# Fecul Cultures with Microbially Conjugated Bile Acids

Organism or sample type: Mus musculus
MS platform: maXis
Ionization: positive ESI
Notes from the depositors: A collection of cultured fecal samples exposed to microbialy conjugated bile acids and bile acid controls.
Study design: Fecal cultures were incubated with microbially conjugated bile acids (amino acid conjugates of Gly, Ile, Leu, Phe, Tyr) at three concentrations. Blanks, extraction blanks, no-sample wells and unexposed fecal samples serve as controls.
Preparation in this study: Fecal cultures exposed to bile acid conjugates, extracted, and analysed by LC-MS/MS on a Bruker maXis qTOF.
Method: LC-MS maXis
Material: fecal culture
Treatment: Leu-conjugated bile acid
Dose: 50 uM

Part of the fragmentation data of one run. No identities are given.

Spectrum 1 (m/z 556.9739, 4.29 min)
518.2300 (2) / 501.1933 (2) / 442.2629 (3) / 422.1678 (5) / 421.1701 (19) / 410.2532 (3) / 387.1181 (2) / 355.1505 (2) / 353.2331 (3) / 338.1312 (2) / 310.2101 (5) / 293.1344 (4) / 292.1299 (36) / 280.1665 (5) / 275.1003 (6) / 264.1345 (5) / 258.1098 (4) / 241.0811 (3) / 240.0987 (3) / 230.1567 (10) / 230.1168 (6) / 229.1542 (100) / 227.0995 (2) / 226.1517 (2) / 217.1297 (2) / 197.1279 (8) / 183.1490 (4) / 181.0971 (21) / 181.0548 (2) / 169.1330 (9) / 136.0758 (37) / 86.0950 (4) / 84.0454 (2)

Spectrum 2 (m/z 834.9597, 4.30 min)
834.9603 (100) / 826.4476 (1) / 788.4053 (2) / 787.3988 (3) / 753.4302 (1) / 731.3814 (4) / 730.3795 (8) / 721.8892 (1) / 721.3890 (1) / 720.8898 (2) / 690.3970 (1) / 689.9026 (4) / 689.3997 (4) / 687.4000 (1) / 686.3995 (3) / 625.8824 (2) / 625.3798 (5) / 624.8785 (7) / 618.2963 (1) / 617.2935 (4) / 589.2982 (1) / 562.2123 (2) / 530.2966 (2) / 491.1756 (1) / 473.2781 (1) / 440.2507 (2) / 422.1737 (5) / 421.1714 (21) / 404.1473 (1) / 293.1329 (2) / 292.1286 (12) / 275.1012 (2) / 230.1557 (2) / 229.1540 (19) / 181.0961 (2) / 136.0743 (3)

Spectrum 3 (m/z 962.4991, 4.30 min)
962.5000 (100) / 888.4760 (4) / 887.4647 (9) / 863.4249 (3) / 794.3842 (5) / 793.3922 (33) / 792.3885 (76) / 741.4014 (13) / 740.3973 (31) / 717.3577 (7) / 712.3947 (5) / 695.3326 (3) / 643.3409 (3) / 642.3339 (3) / 641.3224 (8) / 572.3027 (3) / 571.2906 (9) / 570.2913 (19) / 550.2792 (7) / 549.2737 (23) / 548.2668 (97) / 542.2957 (3) / 496.2880 (3) / 473.2340 (7) / 472.2245 (3) / 471.2228 (11) / 415.2311 (8) / 392.1928 (2) / 388.2512 (3) / 387.2385 (8) / 327.1734 (6) / 326.1694 (23) / 268.1618 (10) / 245.1226 (8) / 227.1000 (6) / 217.1321 (6)

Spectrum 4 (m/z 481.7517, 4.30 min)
473.2411 (4) / 472.2163 (5) / 471.2173 (17) / 468.2875 (3) / 443.2220 (4) / 425.2361 (9) / 387.2272 (4) / 374.1651 (4) / 327.1738 (6) / 326.1653 (27) / 316.1600 (8) / 308.1587 (3) / 298.1656 (5) / 268.1629 (15) / 247.1450 (6) / 246.1256 (4) / 245.1261 (27) / 244.1267 (7) / 229.1117 (3) / 228.0983 (6) / 227.0990 (46) / 224.1049 (8) / 223.1053 (56) / 218.1314 (5) / 217.1295 (20) / 209.0740 (3) / 206.0818 (3) / 199.1036 (12) / 197.1263 (2) / 183.1114 (3) / 171.1104 (8) / 143.1167 (15) / 141.0987 (3) / 121.0793 (11) / 120.0792 (100) / 103.0521 (6)

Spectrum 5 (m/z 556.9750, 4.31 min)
519.2304 (2) / 518.2408 (2) / 518.2135 (2) / 501.2013 (3) / 437.2021 (3) / 422.1726 (5) / 421.1676 (14) / 410.2449 (2) / 404.1389 (3) / 393.2393 (2) / 376.2162 (3) / 360.1898 (3) / 355.1652 (3) / 326.1644 (3) / 310.2054 (2) / 302.1472 (3) / 293.1281 (4) / 292.1258 (46) / 280.1620 (4) / 275.0990 (6) / 264.1337 (6) / 258.1085 (7) / 258.0697 (4) / 241.0804 (2) / 230.1548 (12) / 229.1528 (100) / 227.0999 (2) / 213.1547 (2) / 197.1259 (15) / 183.1484 (3) / 181.0945 (26) / 169.1319 (10) / 155.0818 (4) / 137.0775 (3) / 136.0734 (32) / 86.0941 (4)

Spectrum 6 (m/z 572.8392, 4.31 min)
572.8403 (2) / 565.3068 (3) / 343.1635 (2) / 230.1575 (12) / 229.1528 (100) / 229.1172 (3) / 201.1206 (4) / 110.0707 (2)

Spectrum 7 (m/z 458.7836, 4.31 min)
451.2770 (3) / 393.2359 (2) / 392.2288 (3) / 374.2183 (4) / 366.1957 (7) / 365.1896 (46) / 348.1841 (4) / 347.1804 (12) / 337.2010 (2) / 325.1876 (2) / 280.1578 (2) / 279.1403 (3) / 261.1352 (2) / 252.1523 (2) / 251.1497 (12) / 230.1559 (9) / 229.1530 (100) / 223.1534 (5) / 211.1466 (2) / 206.1223 (3) / 200.1387 (3) / 183.1479 (4) / 138.0647 (4) / 110.0688 (14)

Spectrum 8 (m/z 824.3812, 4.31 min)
822.4399 (29) / 755.3909 (14) / 707.3721 (12) / 657.3124 (7) / 656.3245 (9) / 647.3076 (26) / 564.2115 (12) / 563.2189 (31) / 562.2126 (100) / 534.2070 (11) / 524.2621 (7) / 523.2478 (7) / 493.1690 (10) / 492.1767 (7) / 491.1692 (47) / 474.1637 (13) / 473.1621 (23) / 441.2564 (17) / 440.2458 (40) / 376.1470 (8) / 361.1929 (10) / 360.1880 (33) / 357.2123 (8) / 343.1965 (7) / 326.1765 (7) / 300.1869 (8) / 288.1156 (21) / 263.1372 (9) / 245.1263 (30) / 244.1273 (80) / 230.1572 (26) / 229.1521 (70) / 217.0813 (8) / 215.1385 (6) / 212.0970 (11) / 136.0686 (7)

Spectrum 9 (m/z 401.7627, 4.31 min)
384.0785 (7) / 377.1971 (7) / 376.1973 (36) / 365.2348 (13) / 364.2339 (39) / 347.1464 (6) / 332.1981 (6) / 331.1821 (7) / 279.1465 (7) / 261.1273 (6) / 252.1488 (8) / 251.1499 (100) / 235.1255 (8) / 234.1219 (20) / 230.1573 (6) / 229.1526 (75) / 224.1535 (7) / 223.1541 (18) / 211.1477 (12) / 209.1598 (5) / 184.0633 (7) / 183.1515 (7) / 183.1234 (5) / 167.0627 (7) / 166.0607 (23) / 165.0887 (6) / 160.0209 (5) / 158.0217 (4) / 153.0900 (6) / 148.0483 (5) / 141.0943 (5) / 129.1006 (4) / 119.0443 (5) / 116.0678 (4) / 110.0674 (8) / 97.0651 (5)

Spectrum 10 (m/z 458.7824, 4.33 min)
450.2922 (2) / 392.2277 (4) / 376.1983 (4) / 374.2143 (4) / 366.1930 (8) / 365.1921 (52) / 348.1814 (4) / 347.1800 (15) / 279.1422 (2) / 252.1539 (3) / 251.1478 (12) / 231.1641 (2) / 230.1553 (7) / 229.1531 (100) / 223.1528 (10) / 183.1462 (7) / 136.0741 (2) / 110.0699 (13)

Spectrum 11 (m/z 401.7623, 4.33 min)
381.1376 (5) / 376.2001 (18) / 366.2417 (5) / 365.2314 (16) / 364.2320 (53) / 358.2188 (8) / 349.2135 (7) / 346.1901 (5) / 306.1609 (5) / 287.1833 (5) / 279.1408 (10) / 271.1134 (6) / 268.0928 (5) / 261.1328 (16) / 252.1569 (14) / 251.1482 (100) / 244.1283 (6) / 235.1262 (7) / 234.1228 (24) / 233.1349 (6) / 229.1530 (83) / 223.1469 (22) / 194.1193 (6) / 183.1438 (12) / 181.0954 (5) / 167.0675 (5) / 166.0589 (18) / 146.1208 (7) / 138.0671 (9) / 136.0719 (5) / 128.0658 (5) / 125.0579 (6) / 112.0738 (5) / 111.0427 (5) / 110.0687 (30) / 107.0494 (5)

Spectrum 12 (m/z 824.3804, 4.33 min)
822.4398 (26) / 756.3709 (8) / 707.3768 (11) / 668.3604 (7) / 656.3114 (23) / 648.3068 (8) / 647.3124 (12) / 640.3614 (7) / 563.2052 (21) / 562.2114 (44) / 544.1902 (7) / 534.2233 (11) / 524.2580 (7) / 523.2523 (16) / 492.1720 (24) / 491.1794 (62) / 483.2278 (7) / 441.2455 (9) / 440.2454 (53) / 425.2293 (8) / 423.2424 (8) / 408.1840 (7) / 376.1464 (9) / 361.1836 (8) / 360.1931 (38) / 318.1093 (8) / 295.1343 (7) / 245.1251 (41) / 244.1276 (100) / 231.1639 (10) / 230.1419 (8) / 230.1111 (20) / 229.1511 (67) / 212.0999 (11) / 169.1370 (7) / 116.0676 (9)

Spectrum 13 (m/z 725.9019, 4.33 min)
691.1429 (4) / 647.3058 (4) / 624.3626 (16) / 606.3596 (6) / 596.3857 (4) / 584.3111 (5) / 583.3239 (7) / 573.3298 (4) / 572.8270 (4) / 542.2248 (4) / 529.2674 (5) / 519.2581 (5) / 480.2768 (4) / 455.2569 (4) / 409.2108 (4) / 373.1621 (4) / 372.1708 (4) / 355.1637 (4) / 323.1657 (5) / 322.1452 (8) / 314.1828 (4) / 277.1142 (4) / 246.1142 (8) / 245.1101 (100) / 244.1278 (5) / 242.1441 (9) / 230.1153 (16) / 229.1503 (10) / 226.1153 (5) / 223.1033 (5) / 209.0949 (4) / 175.1146 (4) / 159.0882 (4) / 120.0778 (10) / 110.0740 (5) / 101.0647 (8)

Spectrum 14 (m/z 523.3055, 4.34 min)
509.9395 (5) / 505.2774 (5) / 502.7849 (5) / 496.2499 (6) / 494.2220 (12) / 489.5033 (5) / 480.4832 (6) / 470.1761 (6) / 458.2566 (6) / 395.0365 (5) / 365.1932 (5) / 363.2032 (8) / 342.2254 (5) / 320.1791 (6) / 311.1827 (6) / 251.1473 (5) / 244.0898 (5) / 230.1523 (10) / 229.1520 (100) / 216.1046 (7) / 205.1337 (6) / 183.1504 (12) / 110.0720 (7)

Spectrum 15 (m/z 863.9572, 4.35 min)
708.3790 (4) / 707.3711 (7) / 657.3306 (5) / 656.3281 (14) / 464.2568 (4) / 463.2467 (7) / 357.2089 (6) / 300.1871 (5) / 245.1324 (11) / 244.1268 (100) / 229.1522 (4) / 201.1205 (3)

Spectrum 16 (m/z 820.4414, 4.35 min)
736.6533 (4) / 657.3294 (7) / 656.3189 (8) / 621.3488 (5) / 620.3419 (7) / 592.3490 (3) / 587.3295 (3) / 572.8236 (4) / 562.2043 (3) / 523.2557 (4) / 491.1819 (5) / 441.2469 (4) / 421.2521 (3) / 377.2375 (3) / 376.2225 (5) / 376.1487 (4) / 366.1397 (5) / 364.1478 (5) / 360.1891 (11) / 328.1904 (3) / 279.1421 (4) / 246.1249 (4) / 245.1292 (8) / 244.1263 (100) / 230.1041 (3) / 229.1488 (10) / 227.1131 (3) / 217.1322 (7) / 215.1319 (3) / 199.0726 (4) / 187.1022 (3) / 171.1448 (4) / 147.0720 (7) / 144.0710 (3) / 136.0763 (5) / 120.0743 (3)

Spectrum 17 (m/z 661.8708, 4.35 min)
660.3370 (5) / 658.0730 (4) / 584.3181 (5) / 583.3186 (5) / 497.3139 (4) / 496.3063 (8) / 486.2684 (4) / 468.3198 (4) / 463.2719 (4) / 395.2668 (4) / 391.1727 (4) / 359.2003 (4) / 355.1478 (7) / 344.1779 (9) / 342.1780 (5) / 301.1823 (4) / 300.1893 (10) / 298.1642 (9) / 283.1530 (5) / 267.1475 (4) / 267.1096 (4) / 246.1120 (9) / 245.1090 (100) / 244.1301 (5) / 242.1436 (8) / 235.1352 (6) / 232.1025 (4) / 231.0925 (11) / 230.1104 (6) / 229.1495 (13) / 211.1447 (5) / 201.1207 (12) / 179.0756 (4) / 173.1251 (10) / 136.0770 (6) / 86.1001 (5)

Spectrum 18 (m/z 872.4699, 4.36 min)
864.4486 (3) / 863.9305 (3) / 853.3633 (2) / 709.3959 (2) / 707.3625 (7) / 678.3053 (2) / 658.3311 (3) / 657.3408 (3) / 656.3290 (11) / 581.2640 (2) / 466.2101 (2) / 464.2526 (2) / 463.2496 (18) / 408.1870 (3) / 357.2152 (3) / 300.1901 (12) / 246.1306 (4) / 245.1300 (16) / 244.1272 (100) / 229.1554 (4) / 215.1329 (4) / 201.1250 (4) / 136.0735 (3) / 101.0730 (2)

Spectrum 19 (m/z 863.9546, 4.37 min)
707.3705 (5) / 657.3251 (4) / 656.3215 (14) / 463.2510 (5) / 357.2092 (6) / 300.1877 (7) / 245.1293 (16) / 244.1267 (100) / 201.1195 (2)

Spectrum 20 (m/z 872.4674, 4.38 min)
709.3903 (3) / 708.3751 (2) / 707.3580 (4) / 657.3257 (3) / 656.3270 (9) / 572.2895 (2) / 511.3016 (2) / 485.2413 (2) / 482.2511 (2) / 464.2563 (3) / 463.2480 (12) / 357.2024 (2) / 300.1898 (18) / 245.1293 (17) / 244.1263 (100) / 229.1499 (2) / 115.0876 (2)

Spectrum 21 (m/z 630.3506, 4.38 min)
628.3412 (2) / 583.3170 (5) / 571.2746 (2) / 476.2221 (3) / 475.2206 (10) / 461.2849 (3) / 459.7475 (2) / 344.1287 (3) / 343.1820 (2) / 342.1765 (3) / 326.1702 (4) / 281.1234 (3) / 250.1244 (2) / 249.1228 (8) / 231.1601 (5) / 230.1525 (9) / 229.1522 (100) / 227.1008 (14) / 215.1019 (8) / 200.1459 (2) / 199.1402 (2) / 199.1028 (5) / 187.1045 (21) / 183.1473 (2) / 150.0567 (11)

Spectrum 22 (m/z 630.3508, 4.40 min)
584.3271 (2) / 583.3207 (4) / 475.2202 (3) / 342.2394 (3) / 249.1249 (3) / 230.1568 (10) / 229.1522 (100) / 227.1013 (5) / 215.0995 (8) / 199.1419 (4) / 188.1114 (2) / 187.1049 (15) / 171.1492 (3) / 150.0564 (4)

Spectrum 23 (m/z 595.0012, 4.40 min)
593.3376 (11) / 592.3074 (7) / 550.2968 (6) / 534.2482 (10) / 524.1409 (5) / 472.2581 (5) / 471.2114 (5) / 437.2016 (6) / 421.1697 (8) / 406.2058 (4) / 405.2017 (13) / 393.2042 (5) / 370.1299 (4) / 344.1720 (7) / 309.1788 (4) / 292.1236 (10) / 281.0897 (5) / 268.1099 (4) / 267.1138 (4) / 259.1115 (8) / 258.1118 (13) / 249.1573 (18) / 247.1098 (5) / 244.1324 (6) / 230.1564 (14) / 229.1516 (100) / 229.1164 (5) / 227.1050 (7) / 226.1132 (5) / 223.1025 (7) / 197.1248 (7) / 175.1066 (6) / 169.1295 (14) / 136.0728 (9) / 116.0711 (6) / 101.0691 (8)

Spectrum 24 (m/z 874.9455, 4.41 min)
874.9348 (7) / 872.5013 (6) / 870.1406 (5) / 864.4698 (6) / 864.4292 (5) / 709.3666 (6) / 708.3843 (7) / 707.3749 (8) / 706.2872 (6) / 689.3735 (5) / 656.3384 (12) / 656.2905 (9) / 463.2553 (12) / 360.1838 (6) / 357.2120 (10) / 303.1720 (6) / 300.1900 (23) / 255.1662 (8) / 246.1301 (6) / 245.1253 (21) / 244.1822 (6) / 244.1264 (100) / 229.1584 (12) / 226.1029 (5) / 226.0203 (6) / 215.1363 (10) / 213.1135 (7) / 187.1039 (7) / 147.0679 (5)

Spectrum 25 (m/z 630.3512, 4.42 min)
230.1575 (13) / 229.1539 (100) / 215.1017 (4) / 187.1073 (13)

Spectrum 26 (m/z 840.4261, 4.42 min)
840.4295 (7) / 690.3539 (4) / 613.2758 (13) / 612.2791 (43) / 595.2458 (9) / 585.2896 (7) / 584.2786 (12) / 567.2661 (4) / 515.2210 (5) / 514.2122 (27) / 513.2115 (90) / 468.1913 (7) / 449.2081 (6) / 426.2116 (7) / 398.1953 (7) / 392.1844 (8) / 364.2234 (4) / 351.1491 (20) / 350.1492 (100) / 342.2258 (4) / 329.2271 (5) / 328.2255 (9) / 327.1313 (14) / 325.1859 (4) / 323.1520 (11) / 322.1525 (18) / 277.1381 (4) / 251.1245 (4) / 250.1146 (4) / 235.1436 (6) / 230.1566 (13) / 229.1531 (72) / 212.1356 (4) / 169.1282 (5) / 159.0901 (17) / 91.0555 (4)

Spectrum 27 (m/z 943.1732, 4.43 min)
938.8104 (5) / 923.1293 (6) / 894.4535 (5) / 854.4790 (6) / 852.4669 (12) / 828.3440 (5) / 763.7922 (6) / 693.8909 (6) / 641.3541 (7) / 640.3626 (6) / 638.3471 (9) / 527.2684 (6) / 524.9819 (5) / 463.2389 (5) / 410.2172 (6) / 363.0558 (7) / 316.1784 (14) / 264.1382 (6) / 217.1452 (5) / 216.1354 (11) / 215.1346 (100) / 213.1597 (5) / 141.0137 (7) / 120.0624 (6)

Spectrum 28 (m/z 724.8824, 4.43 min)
676.7715 (6) / 655.3469 (9) / 647.8522 (4) / 641.3629 (7) / 640.3598 (9) / 639.3531 (6) / 603.7849 (5) / 589.3031 (5) / 544.2995 (6) / 539.2403 (12) / 527.2827 (5) / 522.2523 (5) / 508.2954 (6) / 499.7714 (5) / 472.2087 (4) / 365.2054 (5) / 323.1661 (5) / 319.2028 (7) / 315.1670 (4) / 284.1500 (6) / 280.1356 (10) / 279.1324 (100) / 265.1400 (5) / 244.0277 (5) / 231.1660 (14) / 229.1527 (16) / 226.1178 (5) / 218.1290 (5) / 211.1409 (28) / 201.1145 (5) / 187.1129 (11) / 183.1383 (5) / 157.1317 (9) / 136.0748 (6) / 130.1041 (6) / 120.0792 (5)

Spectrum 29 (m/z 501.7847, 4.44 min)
412.2060 (6) / 408.1911 (8) / 401.2207 (6) / 400.2044 (14) / 399.1958 (19) / 389.1814 (8) / 383.2247 (82) / 374.2077 (6) / 365.2365 (7) / 339.2436 (7) / 337.2241 (7) / 310.2035 (6) / 302.1425 (10) / 291.1475 (6) / 286.1737 (24) / 268.1633 (9) / 252.1294 (6) / 246.1349 (6) / 245.1264 (19) / 240.1687 (7) / 230.1555 (17) / 229.1515 (100) / 229.1162 (6) / 218.1352 (9) / 217.1339 (33) / 214.1624 (6) / 213.1603 (30) / 197.1653 (6) / 185.1623 (63) / 183.1476 (9) / 155.0787 (21) / 136.0731 (32) / 128.0751 (7) / 120.0780 (7) / 88.0356 (6) / 86.0944 (7)

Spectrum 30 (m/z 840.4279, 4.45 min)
840.4288 (13) / 671.3087 (4) / 648.3124 (5) / 613.2793 (18) / 612.2794 (50) / 595.2437 (6) / 586.2855 (6) / 585.2827 (11) / 584.2808 (23) / 567.2615 (9) / 515.2271 (8) / 514.2131 (41) / 513.2114 (100) / 497.1965 (7) / 496.1888 (5) / 468.1897 (14) / 427.2115 (4) / 352.1519 (7) / 351.1556 (19) / 350.1475 (96) / 333.1205 (5) / 329.2274 (7) / 328.2217 (16) / 327.1321 (9) / 323.1509 (7) / 322.1552 (29) / 235.1416 (11) / 230.1521 (9) / 230.1083 (4) / 229.1514 (98) / 197.1290 (4) / 187.1061 (8) / 159.0879 (15) / 136.0773 (8) / 110.0710 (5) / 86.0970 (6)

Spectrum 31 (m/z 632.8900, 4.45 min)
230.1549 (15) / 229.1516 (100) / 215.1007 (5) / 187.1054 (13) / 183.1475 (2)

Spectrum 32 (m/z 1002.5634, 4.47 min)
1002.5690 (51) / 963.0208 (4) / 962.9048 (5) / 943.9755 (4) / 923.5122 (5) / 893.4617 (5) / 790.4037 (12) / 774.3943 (11) / 767.1541 (4) / 672.2880 (5) / 641.3771 (8) / 640.3530 (6) / 629.3491 (5) / 628.3431 (22) / 627.3439 (64) / 621.3478 (8) / 620.3270 (11) / 603.2313 (4) / 530.3011 (7) / 408.1871 (7) / 399.1974 (11) / 392.1855 (6) / 388.1719 (5) / 384.2283 (20) / 383.2250 (100) / 376.2248 (5) / 315.2068 (4) / 268.1579 (6) / 263.1391 (5) / 245.1258 (4) / 230.1588 (5) / 229.1488 (6) / 217.1262 (6) / 215.1384 (8) / 213.1646 (5) / 137.0737 (5)

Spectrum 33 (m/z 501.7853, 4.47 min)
439.2039 (7) / 438.9491 (7) / 428.2395 (6) / 416.1937 (8) / 408.1927 (7) / 400.2290 (9) / 399.2001 (28) / 384.2318 (12) / 383.2206 (28) / 349.0773 (7) / 341.2408 (6) / 313.1518 (7) / 302.1465 (9) / 287.1678 (7) / 286.1760 (19) / 262.1226 (7) / 261.1255 (8) / 252.1328 (10) / 245.1292 (25) / 235.1303 (7) / 233.1312 (9) / 230.1538 (18) / 229.1509 (100) / 217.1325 (12) / 214.1709 (10) / 213.1625 (30) / 185.1612 (41) / 184.1473 (6) / 163.0740 (7) / 155.0795 (9) / 143.1152 (6) / 137.0788 (7) / 136.0747 (15) / 129.0999 (6) / 120.0772 (7) / 86.0971 (16)

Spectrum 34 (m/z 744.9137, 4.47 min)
742.4537 (20) / 692.8385 (3) / 687.3816 (4) / 686.3853 (15) / 626.3739 (4) / 625.3710 (9) / 607.2870 (6) / 552.2915 (3) / 551.2789 (5) / 550.2815 (25) / 530.3094 (6) / 530.2760 (8) / 523.2562 (4) / 522.2791 (5) / 512.2778 (6) / 441.3033 (23) / 438.1922 (8) / 437.1960 (39) / 410.2016 (5) / 409.2224 (11) / 409.1946 (8) / 399.2013 (5) / 367.2253 (4) / 339.1322 (4) / 338.1314 (7) / 263.1375 (4) / 244.1306 (5) / 231.1564 (4) / 230.1472 (11) / 229.1499 (100) / 201.1203 (5) / 197.1217 (3) / 187.1019 (6) / 183.1450 (5) / 169.1317 (12) / 136.0824 (4)

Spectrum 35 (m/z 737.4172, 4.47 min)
737.4097 (6) / 735.4168 (4) / 734.4387 (8) / 734.3781 (6) / 719.3649 (4) / 714.1006 (4) / 689.4401 (6) / 546.2967 (5) / 488.7552 (4) / 440.2928 (4) / 439.2905 (5) / 401.2401 (7) / 383.2323 (4) / 369.1646 (3) / 348.1767 (4) / 330.1590 (5) / 326.2108 (8) / 303.2105 (5) / 302.2038 (4) / 279.1222 (5) / 263.1431 (6) / 231.1616 (7) / 231.0569 (4) / 230.1550 (24) / 229.1517 (100) / 216.1432 (3) / 215.1350 (13) / 213.1226 (3) / 211.1387 (4) / 186.1306 (5) / 178.1348 (4) / 166.0789 (4) / 148.0614 (4) / 147.0766 (4) / 130.0661 (5) / 86.1155 (4)

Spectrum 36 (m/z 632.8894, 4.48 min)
461.2860 (2) / 230.1553 (13) / 229.1519 (100) / 215.1006 (6) / 187.1052 (15)

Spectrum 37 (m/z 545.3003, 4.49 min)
531.3051 (4) / 530.2969 (6) / 464.2630 (3) / 463.2507 (10) / 435.2540 (3) / 408.1916 (5) / 400.2047 (4) / 399.2011 (17) / 384.2281 (15) / 383.2270 (77) / 371.2002 (3) / 337.2298 (3) / 332.1525 (4) / 301.1971 (6) / 300.1909 (36) / 287.1773 (5) / 286.1735 (32) / 270.1398 (3) / 263.1331 (3) / 261.1186 (8) / 252.1271 (4) / 245.1257 (13) / 235.1399 (5) / 233.1279 (3) / 230.1548 (18) / 229.1521 (100) / 218.1356 (3) / 217.1305 (12) / 202.1253 (11) / 201.1219 (85) / 183.1478 (5) / 174.1281 (5) / 173.1252 (53) / 155.0796 (12) / 136.0729 (4) / 120.0772 (5)

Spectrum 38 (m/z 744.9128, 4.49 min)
742.4522 (3) / 686.3900 (5) / 624.8694 (4) / 607.3051 (8) / 551.2861 (8) / 550.2840 (23) / 530.2952 (6) / 522.3044 (3) / 441.2999 (2) / 438.2019 (12) / 437.2014 (43) / 409.2067 (20) / 367.2337 (4) / 338.1313 (9) / 310.2068 (3) / 230.1541 (11) / 229.1523 (100) / 197.1234 (2) / 183.1448 (2) / 169.1330 (10)

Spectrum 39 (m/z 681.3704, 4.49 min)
681.3732 (2) / 634.3696 (2) / 567.8414 (3) / 553.7934 (2) / 552.3799 (3) / 517.8098 (2) / 511.3065 (2) / 445.1898 (4) / 441.3015 (6) / 439.2951 (3) / 417.2060 (4) / 367.2533 (2) / 360.1837 (2) / 316.1511 (5) / 288.1570 (3) / 232.1641 (3) / 231.1733 (4) / 230.1554 (14) / 229.1526 (100) / 229.1192 (5) / 217.0811 (15) / 213.1550 (5) / 211.1411 (5) / 190.0874 (2) / 185.1608 (8) / 183.1476 (4) / 129.1001 (2) / 129.0663 (2) / 98.0578 (3)

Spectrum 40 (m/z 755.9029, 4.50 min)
755.8985 (18) / 688.2675 (4) / 687.3672 (4) / 686.3944 (8) / 663.2044 (4) / 607.3016 (13) / 602.2845 (4) / 601.2455 (4) / 551.2794 (15) / 551.2432 (4) / 550.2778 (16) / 530.2884 (7) / 438.2014 (11) / 437.1968 (30) / 435.1747 (6) / 410.2083 (8) / 409.2008 (7) / 397.1734 (7) / 376.2074 (5) / 371.1878 (5) / 360.1884 (5) / 359.2072 (5) / 353.2355 (4) / 346.1123 (4) / 344.1332 (4) / 338.1437 (6) / 326.1612 (5) / 303.1479 (4) / 302.1496 (6) / 274.1384 (4) / 230.1534 (17) / 229.1518 (100) / 203.1027 (4) / 183.1444 (4) / 169.1297 (7) / 148.0605 (5)
